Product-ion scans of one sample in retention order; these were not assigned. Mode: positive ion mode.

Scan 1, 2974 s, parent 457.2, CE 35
191.2 44
209.2 100
295.3 38
317.2 27
335.1 12
340.5 13
382.2 20
399.3 15
413.1 50
439.2 84

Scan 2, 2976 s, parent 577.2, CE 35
271.2 48
329.1 40
415.3 38
416.4 17
449.1 15
467.0 15
515.2 25
533.4 100
559.2 85
560.4 50

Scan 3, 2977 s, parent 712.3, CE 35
326.2 1
694.3 100

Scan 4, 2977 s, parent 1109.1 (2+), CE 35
866.2 1
893.0 2
893.7 3
902.3 100
903.2 4

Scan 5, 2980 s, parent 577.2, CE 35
271.0 100
272.1 11
313.2 11
325.2 19
415.4 28
416.4 14
533.4 59
534.4 12
559.2 41
560.4 34

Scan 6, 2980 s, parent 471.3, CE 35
223.3 7
327.9 6
356.1 100
367.3 8
383.4 6
391.4 5
409.2 11
425.3 27
427.2 11
453.3 9

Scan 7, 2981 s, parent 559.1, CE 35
177.0 100
309.2 1
311.2 2
329.1 2
353.0 1
364.9 2
435.2 2
514.2 2
515.3 4
541.2 4

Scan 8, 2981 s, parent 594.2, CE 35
329.2 19
346.2 28
392.8 18
534.4 14
541.1 18
558.3 18
559.0 21
562.2 15
575.9 100
576.8 25

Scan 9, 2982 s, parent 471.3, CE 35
309.3 13
328.1 9
356.1 100
367.2 27
383.4 16
409.2 9
411.4 11
425.3 42
427.3 18
453.2 19

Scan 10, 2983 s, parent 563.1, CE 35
177.1 12
247.2 19
311.1 22
329.1 100
353.2 20
439.0 24
500.3 24
501.6 14
526.2 13
545.1 39

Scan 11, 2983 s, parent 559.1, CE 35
177.0 100
253.1 1
311.3 2
329.3 2
365.0 1
435.1 3
499.2 2
515.4 2
540.2 1
541.1 2

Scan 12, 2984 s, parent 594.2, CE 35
375.2 30
432.8 36
463.6 29
492.3 29
542.3 28
553.0 37
564.4 30
575.6 67
576.5 100
577.2 46

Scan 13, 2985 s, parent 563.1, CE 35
247.1 16
311.2 16
329.2 100
353.2 17
421.1 19
439.2 17
500.2 18
527.3 17
544.1 15
545.0 33

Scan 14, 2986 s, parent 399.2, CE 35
219.2 1
237.1 100
381.2 1

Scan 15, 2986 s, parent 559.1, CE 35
177.0 100
311.2 1
329.2 3
353.1 1
397.0 2
435.1 2
515.3 2
540.3 1
541.2 3
547.1 1

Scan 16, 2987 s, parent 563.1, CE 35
177.1 16
247.1 26
324.2 15
325.2 10
329.2 100
353.1 20
395.1 14
439.1 21
544.5 12
545.3 19

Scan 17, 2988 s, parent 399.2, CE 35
207.1 1
219.2 2
237.1 100
382.3 1

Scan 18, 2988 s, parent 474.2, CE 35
177.0 36
178.0 39
319.7 35
415.3 49
424.3 23
428.3 70
430.1 31
438.0 26
456.1 100
457.1 31

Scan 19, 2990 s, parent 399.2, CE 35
189.1 1
207.0 1
237.1 100
381.1 1
382.2 1

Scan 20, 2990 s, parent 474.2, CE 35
177.0 18
178.0 20
310.1 13
353.4 16
402.4 12
413.0 13
418.4 22
428.3 26
456.2 100
457.2 22

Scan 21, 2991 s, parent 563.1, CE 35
247.1 32
313.2 20
329.1 100
330.0 44
354.1 21
395.3 18
439.0 26
440.1 29
545.1 27
546.1 44

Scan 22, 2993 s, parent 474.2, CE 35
176.9 36
178.0 47
302.2 13
392.2 15
399.3 18
410.4 16
423.6 37
428.2 74
430.2 100
456.2 65

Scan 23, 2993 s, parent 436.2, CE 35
246.9 12
265.0 12
346.3 11
364.9 21
383.0 38
390.0 24
400.9 21
417.3 16
418.3 59
419.1 100

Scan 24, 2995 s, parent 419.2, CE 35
245.1 14
249.0 20
257.0 15
263.4 15
293.6 14
333.2 16
359.2 20
365.1 50
383.2 62
401.1 100

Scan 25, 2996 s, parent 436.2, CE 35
248.1 19
274.2 13
314.4 13
383.0 28
390.1 46
391.0 16
400.9 27
418.0 58
419.0 100
427.6 12

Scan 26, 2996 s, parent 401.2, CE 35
211.1 2
237.2 7
238.2 6
239.2 11
243.1 4
261.1 7
279.2 4
321.3 3
365.1 21
383.1 100

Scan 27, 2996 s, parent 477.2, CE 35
162.9 15
170.9 14
288.9 22
307.0 100
321.0 24
391.2 14
423.3 65
433.2 13
441.0 80
459.2 71

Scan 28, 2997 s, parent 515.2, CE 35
353.2 28
393.3 41
411.2 48
413.2 77
429.2 30
437.1 23
455.2 99
469.2 34
471.3 26
497.1 100

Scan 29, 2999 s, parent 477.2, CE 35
162.9 13
170.9 9
289.0 23
307.1 100
321.2 22
325.0 12
391.2 9
423.1 43
441.1 77
459.0 72

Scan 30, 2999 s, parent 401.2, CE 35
165.1 3
237.2 3
239.1 4
243.2 5
261.3 5
279.1 3
321.2 3
365.2 23
373.2 3
383.2 100

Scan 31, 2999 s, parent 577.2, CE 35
271.1 25
328.2 31
329.2 25
413.9 28
414.7 31
435.2 25
515.8 26
530.7 36
558.2 66
559.2 100

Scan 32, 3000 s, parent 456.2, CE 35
316.1 20
332.3 13
360.3 15
376.4 12
392.2 22
394.4 27
402.2 13
410.2 100
412.3 59
438.3 45

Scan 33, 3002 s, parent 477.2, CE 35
162.9 20
170.9 14
289.0 18
306.9 100
321.1 29
325.0 15
391.1 12
423.2 48
441.1 84
459.0 77

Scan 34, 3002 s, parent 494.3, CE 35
331.3 21
336.0 17
350.2 31
351.4 22
397.0 47
408.8 16
410.4 12
451.3 34
458.4 14
476.6 100

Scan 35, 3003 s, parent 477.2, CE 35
290.0 20
306.9 47
308.1 49
322.2 18
424.2 40
435.3 100
441.0 16
441.7 30
442.3 39
460.1 52

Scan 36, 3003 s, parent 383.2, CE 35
165.1 9
177.0 16
189.1 3
237.1 4
243.2 8
261.1 58
279.2 10
321.1 6
347.2 20
365.2 100

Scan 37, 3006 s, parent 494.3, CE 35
313.1 37
314.3 32
350.2 82
351.4 40
396.4 53
448.1 63
451.3 42
464.8 32
476.4 100
483.2 31

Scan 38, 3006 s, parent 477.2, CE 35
230.9 10
271.1 4
306.9 6
308.2 11
329.1 4
363.2 4
424.4 5
435.2 100
442.2 10
460.2 11

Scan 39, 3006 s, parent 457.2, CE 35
135.0 12
175.1 9
193.1 9
211.1 100
309.4 11
350.6 5
397.1 5
415.2 23
423.2 17
441.2 37

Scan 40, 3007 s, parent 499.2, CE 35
329.2 2
355.2 22
397.3 6
437.3 100
439.2 40
440.2 2
481.3 13
482.3 1

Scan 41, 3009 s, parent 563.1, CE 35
247.0 27
324.1 31
325.3 19
329.1 100
353.1 26
421.0 28
438.3 22
439.1 20
544.5 28
545.2 31

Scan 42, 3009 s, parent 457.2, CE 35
135.1 7
175.2 11
192.1 6
193.1 9
211.2 100
309.5 8
415.3 14
423.2 28
440.8 16
441.4 12

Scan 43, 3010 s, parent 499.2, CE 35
329.0 1
355.2 29
397.3 6
437.3 100
438.3 6
439.3 39
481.3 16
482.2 2

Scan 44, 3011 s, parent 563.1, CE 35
247.1 37
324.1 56
329.1 100
353.2 21
371.2 20
400.3 20
438.8 52
459.1 42
534.2 31
545.0 85

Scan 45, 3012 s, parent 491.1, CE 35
327.7 10
330.2 14
357.3 12
388.4 16
427.5 15
428.3 100
429.3 47
430.0 20
431.2 13
472.7 20

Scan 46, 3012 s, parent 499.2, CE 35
329.1 2
355.2 24
397.2 7
437.3 100
439.2 41
440.3 3
455.3 1
481.2 14
482.2 1

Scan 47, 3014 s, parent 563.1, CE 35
247.2 27
324.1 28
329.2 100
353.1 15
421.1 26
438.0 22
439.1 19
460.2 15
517.2 29
545.2 76

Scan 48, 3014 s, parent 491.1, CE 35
327.2 38
328.3 20
329.2 17
346.2 22
388.4 35
427.4 32
428.3 100
429.4 52
472.5 34
473.2 34

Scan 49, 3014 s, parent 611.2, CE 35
303.1 63
345.1 21
447.2 70
448.7 25
449.3 60
465.1 100
557.1 20
575.2 56
592.5 27
593.3 94

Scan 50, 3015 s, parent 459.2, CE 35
136.0 17
176.2 19
211.1 68
212.2 100
337.3 16
358.0 17
415.1 20
416.1 57
424.0 29
442.2 63

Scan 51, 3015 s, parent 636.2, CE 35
317.1 16
457.2 18
507.3 11
540.3 10
548.1 9
558.3 17
574.4 10
592.2 38
594.3 21
618.2 100

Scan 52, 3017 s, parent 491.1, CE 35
225.2 33
294.4 32
329.3 27
341.2 32
387.5 31
427.0 22
428.1 64
455.4 22
472.6 52
473.3 100

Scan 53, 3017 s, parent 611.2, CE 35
303.2 45
345.2 39
447.1 22
449.2 100
465.2 59
527.1 19
567.4 30
575.0 56
592.3 39
593.1 96

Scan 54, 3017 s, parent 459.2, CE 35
211.1 71
212.2 98
298.1 52
309.3 28
310.6 46
393.7 24
401.0 23
415.4 33
424.3 73
441.9 100

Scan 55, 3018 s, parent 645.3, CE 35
253.2 38
375.2 35
393.1 38
501.2 22
525.4 30
600.4 14
601.2 15
609.2 56
626.5 19
627.2 100

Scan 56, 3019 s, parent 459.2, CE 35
211.1 52
212.1 71
305.4 25
308.2 47
398.2 20
414.5 23
424.1 36
442.1 100
443.1 17
451.0 27

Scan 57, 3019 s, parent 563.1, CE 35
329.4 50
330.2 34
399.1 28
417.2 100
418.2 37
460.0 27
487.2 37
493.4 28
527.1 28
545.2 97

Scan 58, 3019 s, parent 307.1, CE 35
126.9 12
144.9 11
162.9 17
187.0 7
205.0 41
261.1 3
266.0 8
271.0 10
288.4 12
289.1 100

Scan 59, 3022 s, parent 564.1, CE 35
299.1 26
329.2 25
345.2 31
354.1 28
416.9 94
418.3 63
517.2 26
518.8 38
545.2 44
546.3 100

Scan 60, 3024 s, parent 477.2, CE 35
163.1 30
285.4 38
391.2 54
433.4 31
437.3 32
441.4 55
459.3 36
462.6 100
468.2 58
469.0 81

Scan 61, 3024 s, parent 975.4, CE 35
345.0 8
389.1 9
499.3 100
573.3 10
747.4 8
751.5 13
813.5 9
815.9 16
821.1 12
841.6 58

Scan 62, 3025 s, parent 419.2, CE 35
152.9 19
355.3 20
356.4 20
359.3 22
364.9 91
378.3 26
383.0 38
389.3 34
401.0 100
404.3 33

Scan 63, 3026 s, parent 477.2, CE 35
187.2 19
295.5 37
327.2 16
329.3 16
353.5 19
371.5 20
391.3 100
419.2 18
433.1 66
459.1 49

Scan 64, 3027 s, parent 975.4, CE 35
325.0 14
359.5 13
438.7 21
499.3 100
505.3 10
736.4 16
803.8 15
873.4 24
920.5 18
956.5 22

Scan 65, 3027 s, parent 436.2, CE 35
230.9 14
244.2 9
319.1 8
364.9 22
383.1 16
401.1 16
417.3 13
418.5 100
419.2 66
427.6 7

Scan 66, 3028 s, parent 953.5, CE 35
359.2 33
433.3 25
476.6 51
535.1 100
685.5 22
825.9 33
833.3 18
893.1 16
909.5 28
936.8 29

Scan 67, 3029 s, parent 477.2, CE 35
199.2 48
237.0 29
269.0 36
286.3 32
314.8 40
353.2 34
391.1 100
433.2 87
459.1 42
460.4 30

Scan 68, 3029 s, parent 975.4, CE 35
396.9 19
499.4 100
667.1 22
844.9 19
872.8 27
885.6 45
912.3 50
915.4 35
925.5 37
957.6 43

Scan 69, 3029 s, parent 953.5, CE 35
389.1 9
390.1 10
433.2 9
475.3 19
477.3 12
535.1 100
647.4 10
686.2 10
893.5 11
935.0 15

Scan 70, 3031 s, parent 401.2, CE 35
193.0 6
211.1 6
231.1 5
243.3 9
261.2 8
315.2 5
339.3 5
347.2 8
365.1 30
383.1 100

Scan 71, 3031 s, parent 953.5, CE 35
371.0 11
388.9 14
391.1 13
433.0 11
477.0 10
535.2 100
657.0 10
662.9 8
867.1 9
935.9 24

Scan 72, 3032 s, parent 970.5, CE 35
484.3 54
603.2 27
693.7 55
707.8 26
795.6 28
840.0 32
855.4 45
872.1 100
911.6 42
952.2 37

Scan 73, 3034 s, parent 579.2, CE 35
194.9 5
273.2 100
315.2 19
339.1 5
381.1 8
417.1 6
441.1 7
525.1 9
543.1 46
561.1 53

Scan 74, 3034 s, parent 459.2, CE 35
187.2 19
271.0 30
288.9 69
297.2 17
307.1 21
339.1 36
357.3 22
415.2 89
423.3 34
441.1 100

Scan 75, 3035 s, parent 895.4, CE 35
388.9 26
391.3 53
433.1 35
477.4 52
619.7 20
672.3 26
732.2 19
809.2 33
857.7 24
877.3 100

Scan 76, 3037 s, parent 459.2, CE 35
186.9 23
270.7 12
288.9 100
306.9 34
315.1 15
339.2 33
357.1 16
415.3 77
441.1 62
442.4 13

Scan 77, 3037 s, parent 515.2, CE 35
335.0 13
375.1 14
413.2 83
430.4 28
437.0 14
453.3 21
455.1 46
469.2 23
471.3 100
497.3 29

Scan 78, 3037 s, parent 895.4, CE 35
433.2 22
464.7 22
476.9 77
689.0 23
725.2 22
741.0 16
764.0 19
851.2 100
856.3 51
877.3 22

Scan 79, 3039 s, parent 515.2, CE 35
353.2 53
375.1 61
393.1 62
413.3 87
453.4 62
455.1 94
468.7 46
469.3 44
471.3 88
497.3 100

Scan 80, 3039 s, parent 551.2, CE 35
389.2 100

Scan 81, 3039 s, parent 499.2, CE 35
329.1 2
337.3 2
355.2 23
397.4 7
437.3 100
438.6 5
439.3 35
481.2 13

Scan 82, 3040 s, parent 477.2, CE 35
289.6 5
298.8 6
307.2 10
392.3 5
397.0 6
435.2 100
442.1 6
443.2 8
460.3 15
461.2 15

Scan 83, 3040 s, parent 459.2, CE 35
187.0 17
288.5 8
314.9 10
339.3 9
357.2 27
382.7 12
415.3 100
423.4 14
429.4 15
441.2 34

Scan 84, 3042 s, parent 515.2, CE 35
352.3 21
369.0 29
411.2 25
413.2 65
453.3 35
454.7 21
455.3 26
469.1 41
471.3 100
497.1 29

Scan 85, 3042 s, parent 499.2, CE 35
329.2 3
337.3 2
355.2 22
397.2 8
437.3 100
438.3 3
439.3 37
440.3 1
455.3 1
481.2 12

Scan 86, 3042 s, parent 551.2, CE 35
389.2 100

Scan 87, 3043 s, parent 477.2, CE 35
307.5 13
336.6 8
375.3 15
434.2 9
435.4 100
442.6 9
449.6 7
451.4 6
460.2 43
461.1 23

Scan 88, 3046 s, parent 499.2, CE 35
329.2 4
337.3 6
355.2 21
397.3 9
437.2 100
439.2 42
440.3 1
455.3 2
481.3 14

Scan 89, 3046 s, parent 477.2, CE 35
384.3 12
393.2 12
418.1 23
419.4 13
433.2 13
435.2 100
435.8 16
460.0 31
461.3 14
468.7 23

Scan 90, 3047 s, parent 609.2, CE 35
195.0 11
303.2 37
304.2 46
345.1 12
346.0 26
472.0 10
573.4 24
574.2 90
591.7 69
592.3 100

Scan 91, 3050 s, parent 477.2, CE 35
163.0 29
175.1 26
272.1 18
284.2 42
300.3 29
329.5 33
387.5 22
446.7 24
456.9 20
459.3 100

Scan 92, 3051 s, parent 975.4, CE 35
499.3 100
527.2 4
565.3 6
687.1 5
779.6 5
813.5 13
827.6 3
873.6 7
915.4 4
964.7 4

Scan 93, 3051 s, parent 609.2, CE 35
303.2 14
304.2 19
345.1 7
346.2 14
370.3 11
411.1 7
430.1 8
556.2 13
574.1 72
592.0 100

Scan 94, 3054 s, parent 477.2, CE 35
255.9 45
320.3 59
390.3 40
403.1 53
416.7 53
433.3 53
434.8 63
447.3 56
459.4 98
469.5 100

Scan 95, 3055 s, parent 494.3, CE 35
283.4 15
307.1 29
332.1 19
333.2 100
351.2 26
447.8 16
451.3 36
458.9 17
476.4 63
477.3 16

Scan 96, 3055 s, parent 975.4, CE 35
415.1 9
423.3 14
499.2 100
709.5 15
734.4 14
749.3 9
813.4 14
831.5 13
873.3 42
913.2 17

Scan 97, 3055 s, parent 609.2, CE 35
303.1 18
304.1 24
345.1 5
346.2 11
412.1 7
448.2 4
555.6 4
556.2 12
574.0 56
592.1 100

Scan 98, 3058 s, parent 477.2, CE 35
272.1 18
329.4 27
349.5 16
365.4 17
392.1 15
441.3 39
459.1 100
460.5 21
467.6 24
468.9 48

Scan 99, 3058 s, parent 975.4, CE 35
329.1 13
499.3 100
515.0 9
601.0 10
668.1 15
727.5 8
771.2 6
812.6 6
831.3 9
957.0 14

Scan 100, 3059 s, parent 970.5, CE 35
439.1 44
490.3 40
552.0 32
609.1 42
779.3 44
829.4 35
842.7 69
904.6 100
931.5 30
955.0 24

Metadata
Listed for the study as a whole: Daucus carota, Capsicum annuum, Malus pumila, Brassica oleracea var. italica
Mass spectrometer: LTQ-FT (Thermo Fisher Scientific)
Run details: organism: Citrus sinensis; isolate: KDRI2022_SE62_KP011; tissue: peeled fruit
Title: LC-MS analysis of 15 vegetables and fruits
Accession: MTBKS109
